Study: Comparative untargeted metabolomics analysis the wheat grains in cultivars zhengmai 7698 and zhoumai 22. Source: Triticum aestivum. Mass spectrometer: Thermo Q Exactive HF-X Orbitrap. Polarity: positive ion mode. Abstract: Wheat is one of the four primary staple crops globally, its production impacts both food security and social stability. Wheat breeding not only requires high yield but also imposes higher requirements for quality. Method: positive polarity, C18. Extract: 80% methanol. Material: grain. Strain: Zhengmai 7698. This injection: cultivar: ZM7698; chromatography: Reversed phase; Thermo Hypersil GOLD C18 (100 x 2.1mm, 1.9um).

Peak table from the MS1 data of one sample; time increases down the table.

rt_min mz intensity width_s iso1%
9.22 1301.9013 1.2e8 6 77
9.22 1039.6711 1.0e8 5 61
9.22 539.8147 3.5e7 5 11
9.23 419.2747 2.8e7 6 51
9.24 559.1308 3.1e7 5 44
9.27 302.2770 3.0e7 12 -
9.29 302.2655 7.4e7 14 22
9.29 302.2836 3.6e7 5 -
9.29 581.5014 1.1e8 12 41
9.29 116.9861 3.2e7 6 -
9.33 377.2660 1.5e8 5 25
9.33 476.2746 8.1e7 4 25
9.33 156.1383 3.8e7 12 12
9.34 454.2927 7.5e7 4 26
9.34 365.2195 4.2e7 15 -
9.34 280.2815 3.5e7 12 -
9.34 212.2010 3.2e7 12 -
9.34 280.2778 2.9e7 12 -
9.34 238.2165 2.9e7 11 -
9.35 281.2666 1.1e9 13 10
9.35 264.2402 2.7e8 12 10
9.35 438.8648 4.0e7 10 64
9.36 302.2245 9.8e7 12 19
9.36 198.1854 7.8e7 12 -
9.36 302.2715 4.9e7 12 -
9.36 280.2451 4.8e7 11 -
9.36 170.1540 4.6e7 12 16
9.36 302.2124 3.1e7 2 15
9.36 161.1325 2.9e7 11 14
9.36 302.2883 2.8e7 3 21
9.36 304.2520 2.2e8 14 -
9.36 519.3251 3.8e7 6 -
9.36 210.1853 3.5e7 12 15
9.36 578.4928 3.2e7 7 81
9.37 559.5193 6.2e8 10 41
9.37 142.1226 3.4e7 5 -
9.37 643.4717 2.8e7 12 -
9.38 245.2263 3.7e8 12 20
9.38 128.1071 3.0e7 4 10
9.38 109.1014 2.9e7 3 14
9.38 302.2450 1.1e10 15 20
9.38 280.2632 5.3e9 13 -
9.38 263.2367 1.3e9 12 -
9.38 496.3394 1.6e8 6 30
9.38 518.3216 1.4e8 7 -
9.38 184.1697 6.5e7 12 -
9.38 515.3191 5.1e7 5 35
9.38 224.2010 4.4e7 12 -
9.38 175.1483 3.1e7 11 -
9.38 149.1325 2.8e7 11 -
9.39 364.2156 1.9e8 15 -
9.39 299.2370 6.4e7 12 37
9.39 531.2692 4.4e7 6 27
9.39 553.2513 3.2e7 7 30
9.39 142.1226 3.4e7 4 11
9.41 109.1015 2.8e7 3 -
9.42 268.2634 1.1e8 8 18
9.42 290.2452 9.0e7 10 21
9.42 370.2328 5.8e7 15 21
9.42 302.2187 5.0e7 12 -
9.44 585.4123 4.0e7 10 -
9.49 377.2656 2.1e9 5 24
9.49 355.2840 5.7e7 5 23
9.49 445.2534 2.7e7 5 19
9.50 782.5685 1.1e9 50 48
9.50 323.1955 1.2e8 5 20
9.50 716.5219 8.0e7 20 49
9.50 738.5039 6.6e7 15 42
9.50 337.2734 6.3e7 5 24
9.50 799.5324 4.9e7 20 -
9.50 575.5030 4.3e7 22 42
9.50 116.9861 4.1e7 5 -
9.50 439.2366 3.3e7 5 23
9.54 116.9861 4.0e7 4 -
9.55 149.0121 6.7e7 13 -
9.59 544.3370 8.2e7 4 30
9.59 522.3552 6.7e7 6 31
9.59 541.3344 4.1e7 4 20
9.60 267.6471 3.3e7 5 29
9.61 518.3211 1.6e9 5 27
9.61 586.3089 9.8e7 5 27
9.61 459.2478 1.2e8 5 26
9.61 1277.9014 6.5e7 6 75
9.61 184.0734 3.0e7 12 -
9.61 580.2919 2.8e7 7 33
9.62 496.3390 2.1e9 6 26
9.62 991.6720 6.3e7 4 46
9.62 395.2749 3.0e7 4 -
9.64 257.2599 3.6e7 7 -
9.66 256.2632 1.4e10 5 18
9.66 278.2452 6.0e9 6 19
9.66 511.5194 7.7e8 4 36
9.66 533.5013 4.7e8 6 39
9.66 340.2159 9.0e7 7 18
9.66 595.4718 2.7e7 4 44
9.67 372.2419 3.3e7 8 22
9.68 774.5639 3.7e7 15 -
9.68 116.9861 2.9e7 1 -
9.71 599.5029 3.0e7 21 45
9.72 758.5688 4.2e7 26 -
9.72 116.9861 3.4e7 2 -
9.75 617.5136 1.4e8 16 41
9.75 760.5842 6.9e7 87 44
9.76 963.6008 8.6e8 8 57
9.76 807.5692 4.4e7 7 -
9.76 490.2868 2.8e7 6 63
9.77 348.2871 6.1e7 4 21
9.77 226.9515 4.7e7 9 -
9.78 469.3650 5.8e7 6 35
9.80 544.3371 1.0e8 7 29
9.80 421.2534 5.0e7 4 20
9.80 415.2364 4.7e7 4 23
9.81 313.2735 1.5e8 8 20
9.81 331.2840 5.3e7 5 20
9.81 142.1225 2.8e7 2 -
9.82 353.2656 4.2e9 5 22
9.83 634.5377 1.3e8 5 44
9.84 522.3551 4.2e8 7 30
9.84 156.1383 6.2e7 10 -
9.84 466.3908 3.5e7 6 63
9.84 114.0916 3.5e7 10 -
9.84 563.5915 3.2e7 9 -
9.85 198.1853 1.1e8 11 -
9.86 282.2788 2.0e10 11 21
9.86 304.2607 1.5e10 14 20
9.86 265.2524 1.0e9 11 22
9.86 212.2009 1.2e8 10 15
9.86 240.2322 1.1e8 10 17
9.86 184.1697 8.7e7 10 -
9.86 149.1325 4.6e7 10 17
9.86 121.1013 3.6e7 10 -
9.87 563.5502 4.4e9 9 40
9.87 585.5324 6.4e8 12 41
9.87 170.1539 7.1e7 10 -
9.87 583.0256 6.4e7 9 -
9.87 240.2685 4.6e7 9 19
9.87 191.1795 2.9e7 10 -
9.87 221.6204 2.8e7 6 -
9.87 264.2687 2.7e7 11 -
9.87 247.2419 4.9e8 11 22
9.87 441.8883 5.2e7 10 24
9.87 109.1014 3.3e7 9 -
9.88 226.2165 1.4e8 10 17
9.88 135.1168 5.4e7 10 11
9.88 142.1226 5.3e7 9 -
9.88 163.1481 3.9e7 10 -
9.88 128.1070 5.0e7 8 -
9.88 177.1639 3.4e7 10 -
9.89 304.2399 1.1e8 13 17
9.89 442.3900 3.9e7 9 31
9.89 283.2671 3.0e7 6 -
9.89 282.1870 2.7e7 5 -
9.90 582.5241 6.9e7 9 -
9.90 282.2446 5.5e7 5 21
9.90 304.2225 4.3e7 6 19
9.92 304.2283 5.1e7 12 -
9.92 282.3653 4.1e7 10 19
9.92 304.3576 3.5e7 13 18
9.92 282.3176 4.3e7 8 -
9.92 304.3040 3.8e7 7 19
9.92 304.1648 2.9e7 8 22
9.93 282.2553 7.5e7 11 -
9.93 304.2343 6.5e7 12 17
9.93 507.2693 4.0e7 6 -
9.94 397.2923 6.9e7 6 28
9.94 304.2929 5.5e7 4 -
9.94 282.3240 4.1e7 4 -
9.94 301.2525 4.1e7 9 -
9.94 304.3110 3.4e7 3 -
9.96 366.2314 1.3e8 9 20
9.96 372.2484 5.0e7 8 21
9.96 128.1070 3.7e7 3 -
9.97 282.2934 9.1e7 7 14
9.97 304.2770 9.0e7 7 -
9.99 282.3082 3.1e7 3 -
10.02 600.4657 4.9e7 5 46
10.03 319.1943 6.2e7 6 21
10.04 351.2205 8.4e7 6 23
10.04 627.4333 7.0e7 6 37
10.05 325.2110 8.0e8 6 20
10.06 393.1985 5.8e7 8 23
10.07 379.2815 4.0e8 5 23
10.07 461.1861 4.4e7 8 21
10.09 292.2610 1.0e8 5 19
10.10 270.2791 1.2e8 5 19
10.12 116.9861 3.8e7 30 -
10.16 559.5169 3.5e8 16 39
10.16 777.5484 1.2e8 15 47
10.19 330.2764 3.9e8 9 21
10.19 308.2946 8.9e7 9 22
10.20 537.5352 5.7e7 17 -
10.20 959.5698 4.9e7 8 61
10.21 323.2554 2.2e8 5 20
10.23 149.0121 6.4e7 38 -
10.24 599.4280 2.1e8 9 37
10.27 367.2818 1.3e8 5 22
10.29 318.2767 1.2e8 7 20
10.29 296.2948 5.0e7 12 22
10.30 467.3132 2.8e7 5 30
10.34 523.3605 5.8e7 6 32
10.36 447.3233 3.2e7 9 31
10.38 689.4958 2.7e7 6 47
10.39 615.4952 1.4e9 12 41
10.39 808.5819 2.3e8 6 47
10.39 804.5509 1.9e8 7 49
10.39 575.5033 1.3e8 12 41
10.39 806.5648 9.0e7 6 47
10.39 437.1859 4.2e7 8 21
10.39 653.4751 2.9e7 9 44
10.40 786.5999 2.8e8 19 47
10.40 301.2112 2.3e8 5 18
10.40 369.1987 6.9e7 6 19
10.40 359.2467 5.9e7 6 22
10.40 327.2205 5.5e7 6 19
10.40 643.5270 5.2e7 16 46
10.40 579.4336 3.7e7 5 37
10.44 631.4912 9.9e7 14 40
10.46 449.3387 1.9e8 8 33
10.47 447.2863 1.8e9 5 31
10.47 425.3047 1.9e8 5 32
10.47 427.3569 8.8e7 5 31
10.47 871.5843 5.1e7 3 60
10.47 167.0703 2.8e7 5 10
10.49 601.5189 4.3e7 16 44
10.50 765.5234 3.4e7 17 -
10.51 445.2713 2.7e7 8 27
10.52 742.5378 1.1e8 19 43
10.52 465.3338 4.3e7 6 32
10.52 368.2472 3.3e7 5 23
10.52 479.3129 2.9e7 13 35
10.52 443.3516 2.8e7 5 29
10.53 284.2945 4.4e9 5 21
10.53 306.2764 3.5e9 6 21
10.53 589.5639 2.4e8 5 41
10.53 567.5820 2.2e8 5 38
10.53 341.3051 5.8e7 5 25
10.55 707.1687 3.0e7 5 58
10.56 764.5199 7.7e7 17 -
10.59 524.3710 6.6e7 7 31
10.59 546.3528 5.3e7 6 29
10.60 413.2659 3.1e8 5 27
10.60 327.2268 2.2e8 5 20
10.60 613.4800 9.2e7 13 41
10.60 941.6167 7.8e7 9 54
10.60 395.2143 4.7e7 6 20
10.60 353.2362 4.3e7 5 20
10.61 463.2017 3.8e7 6 22
10.63 435.3595 1.3e8 6 30
10.65 802.5351 2.6e8 7 49
10.65 591.4959 6.3e7 13 40
10.68 393.2971 4.0e8 13 25
10.68 739.6054 1.3e8 4 43
10.68 449.2849 8.4e7 8 25
10.68 443.2682 4.5e7 8 27
10.69 359.3153 1.3e8 6 24
10.69 413.3776 1.2e8 11 33
10.69 267.2683 3.2e7 6 19
10.70 381.2969 7.9e9 7 25
10.70 780.5531 7.8e8 11 47
10.70 341.3049 3.2e8 6 24
10.71 690.6003 1.6e8 6 48
10.71 310.3101 6.1e9 7 24
10.71 619.6131 8.8e8 5 47
10.71 254.2479 3.6e7 7 20
10.72 293.2838 3.2e8 7 21
10.72 275.2732 1.1e8 6 22
10.72 240.2322 3.7e7 7 -
10.72 226.2166 3.2e7 7 15
10.73 641.5952 1.6e8 8 45
10.73 268.2634 2.8e7 6 17
10.75 332.2920 6.4e9 8 23
10.76 310.3271 3.3e7 6 -
10.78 400.2798 3.5e7 8 -
10.80 394.2626 3.5e7 8 -
10.80 425.3234 9.2e7 6 26
10.80 601.4436 2.7e7 7 40
10.82 647.3633 4.2e7 6 40
10.82 738.5041 3.8e7 22 45
10.82 397.3466 2.8e7 7 28
10.86 435.2869 5.3e7 5 30
10.90 615.4952 1.1e9 12 41
10.90 619.5275 4.8e7 13 41
10.91 449.3388 4.5e7 5 35
10.93 613.4800 1.1e8 8 40
10.93 226.9514 9.3e7 44 -
10.93 643.5270 3.6e7 9 44
10.94 405.3724 7.8e7 7 31
10.95 1277.9422 5.1e7 7 86
10.96 803.5647 3.7e8 8 51
10.96 463.3179 7.2e7 5 31
10.96 775.5324 3.7e7 8 44
10.96 647.4490 3.0e7 5 40
10.98 685.4348 1.2e9 10 47
10.98 776.5794 3.9e7 8 47
10.99 663.4531 4.8e8 9 47
11.00 607.3907 4.7e7 9 41
11.01 1347.8818 1.6e8 7 92
11.01 701.4088 4.6e7 8 49
11.02 762.5037 2.5e8 8 46
11.03 740.5218 7.1e8 8 46
11.03 599.5029 3.3e8 8 43
11.03 784.4861 5.1e7 9 46
11.04 786.5998 2.3e8 19 48
11.04 810.5991 3.2e7 19 48
11.04 732.5506 2.7e7 18 45
11.05 939.6008 7.2e8 9 56
11.05 1301.9420 8.5e7 8 87
11.09 351.2867 5.4e7 5 25
11.10 979.5958 4.2e7 6 59
11.10 313.2735 4.1e7 9 -
11.11 639.4953 1.1e9 10 44
11.11 797.5168 8.9e7 6 51
11.11 629.4750 3.6e7 11 39
11.13 736.5331 7.9e7 6 46
11.15 730.5376 1.3e8 12 48
11.16 655.4919 7.8e7 12 46
11.16 783.5720 7.2e7 22 -
11.16 768.5534 3.1e7 15 43
11.17 784.5832 7.7e7 22 45
11.18 772.5844 3.8e7 16 46
11.20 961.5851 2.5e8 6 56
11.21 671.4854 9.7e7 6 44
11.21 133.0346 2.7e7 10 -
11.23 397.3826 2.9e7 10 34
11.24 375.3255 2.9e7 5 25
11.25 617.5130 3.7e8 10 42
11.25 337.2734 9.5e7 9 23
11.25 796.5924 3.6e7 8 55
11.25 817.5211 3.6e7 9 -
11.25 760.3009 2.8e7 6 34
11.26 801.5475 2.4e9 8 50
11.26 641.5073 1.6e8 17 41
11.26 306.2788 1.6e8 6 21
11.26 734.5687 4.3e7 11 42
11.27 762.5037 5.9e7 10 -
11.27 575.5031 4.6e7 29 -
11.27 782.2832 3.5e7 6 29
11.27 329.2424 2.8e7 5 19
11.29 565.5663 6.0e7 9 38
11.31 857.5140 3.3e7 21 45
11.32 587.5482 1.7e8 11 40
11.34 673.5007 2.3e8 5 43
11.36 758.5685 2.4e9 16 47
11.39 312.3258 2.3e8 5 22
11.39 334.3078 1.3e8 5 23
11.39 848.5381 9.1e7 11 47
11.40 780.5504 1.2e9 12 47
11.40 116.9860 3.6e7 3 -
11.43 721.4774 3.2e7 11 -
11.47 133.0345 1.2e8 13 -
11.48 965.6165 1.6e8 9 56
11.51 103.0070 4.8e7 4 -
11.51 756.5534 4.1e7 15 48
11.52 491.2946 4.0e7 7 57
11.53 409.3287 5.3e7 5 26
11.55 647.4856 3.1e7 6 45
11.56 360.3232 8.7e8 6 24
11.56 338.3414 4.7e8 5 25
11.56 777.5424 3.7e7 11 92
11.57 422.2940 2.0e8 6 26
11.59 398.7617 2.4e8 16 47
11.60 641.5114 1.6e8 10 41
11.60 617.5115 6.3e7 10 42
11.65 463.7408 4.0e7 18 50
11.65 478.3292 3.5e7 22 25
11.65 262.9926 2.7e7 22 -
11.68 738.5491 8.5e7 9 43
11.69 637.4802 6.6e7 19 46
11.71 135.0329 1.9e8 21 -
11.71 103.0070 1.7e8 15 2
11.71 377.7606 1.0e8 12 47
11.72 278.9700 3.4e8 17 6
11.72 134.9965 2.4e8 22 -
11.72 121.0174 9.5e7 22 -
11.72 264.9545 9.4e7 17 5
11.72 153.0050 7.7e7 16 -
11.72 103.9785 5.2e7 20 -
11.72 117.9895 4.4e7 22 -
11.72 474.8336 3.0e7 14 9
11.73 246.9438 5.1e8 17 5
11.73 136.0043 1.1e8 21 -
11.73 376.9017 8.4e7 15 7
11.73 149.0188 2.9e7 12 -
11.74 408.9280 4.6e7 16 10
11.75 214.9178 8.0e7 17 4
11.75 649.5015 3.9e7 8 38
11.75 506.8598 3.1e7 14 12
11.77 102.9707 3.6e7 24 -
11.77 479.2200 5.3e7 16 47
11.77 399.7686 4.9e7 16 -
11.78 132.9583 7.9e7 5 -
11.78 431.7147 2.8e7 17 -
11.80 433.3442 3.8e7 9 33
11.81 103.0071 1.1e8 7 -
11.83 151.0053 1.7e8 7 -
11.83 132.9584 9.6e7 3 -
11.93 133.0348 5.6e7 4 -
